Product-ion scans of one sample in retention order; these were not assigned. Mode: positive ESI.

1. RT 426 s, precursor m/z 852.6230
strong (>30%): 774.600 832.582
medium (5-30%): 184.074 649.514 665.549 758.571 773.514 794.607 802.624 806.574 816.557 816.612
weak (<5%): 647.598 653.552 744.588 757.515

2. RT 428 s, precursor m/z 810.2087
strong (>30%): 184.073 800.618
medium (5-30%): 616.176 810.206
weak (<5%): 757.506 800.548

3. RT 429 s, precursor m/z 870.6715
strong (>30%): 812.617
medium (5-30%): 184.073 824.619 870.669

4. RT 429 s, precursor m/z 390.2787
strong (>30%): 195.035 196.039 390.277
medium (5-30%): 116.971 292.296 372.052 372.077
weak (<5%): 152.989

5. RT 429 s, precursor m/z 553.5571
strong (>30%): 264.269 265.273 535.528
medium (5-30%): 517.516
weak (<5%): 252.269 253.273 282.279 283.283 505.515 516.513

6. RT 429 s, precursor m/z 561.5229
strong (>30%): 264.269 265.272 535.529
medium (5-30%): 283.282 517.516 553.538 561.527
weak (<5%): 252.269 253.273 282.276 505.521

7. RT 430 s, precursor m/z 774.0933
strong (>30%): 311.259 337.274 573.485 608.526
medium (5-30%): 184.073 313.274 335.257 339.291 535.529 561.525 574.516 584.560 591.496 632.560
weak (<5%): 185.076 261.220 265.275 282.282 309.240 499.461 566.547 632.531

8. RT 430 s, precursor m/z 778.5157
strong (>30%): 385.274 386.278 387.282 389.305 390.277 392.293 393.297 637.552
medium (5-30%): 394.300 509.284 510.288 512.314 573.488 636.543 760.560 773.623 776.108
weak (<5%): 294.316 307.301 308.303 608.530 635.539

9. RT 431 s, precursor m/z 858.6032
strong (>30%): 184.073 800.617 813.621
medium (5-30%): 858.602
weak (<5%): 185.076 798.531

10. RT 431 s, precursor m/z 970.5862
strong (>30%): 776.559 800.616 813.620 858.597 970.589
medium (5-30%): 184.073 195.036 385.274 392.291 798.528 858.661
weak (<5%): 628.606 635.538 675.531 799.524

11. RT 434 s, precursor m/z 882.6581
strong (>30%): 824.618 838.633
medium (5-30%): 184.073

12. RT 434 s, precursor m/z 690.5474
strong (>30%): 337.275 599.501 617.510 634.541
medium (5-30%): 339.293 690.540
weak (<5%): 261.221 263.240 313.274 335.258 525.466 543.476

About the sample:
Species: Rattus norvegicus
Preparation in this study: Lipid extraction from supraspinatus muscle.
Time: 60 days after surgery
Setting: right shoulder
Health: rotator cuff tear
Material: supraspinatus muscle
Project: Metabolomics Workbench ST000666 - GNPS - Rat Rotator Cuff Lipidomics
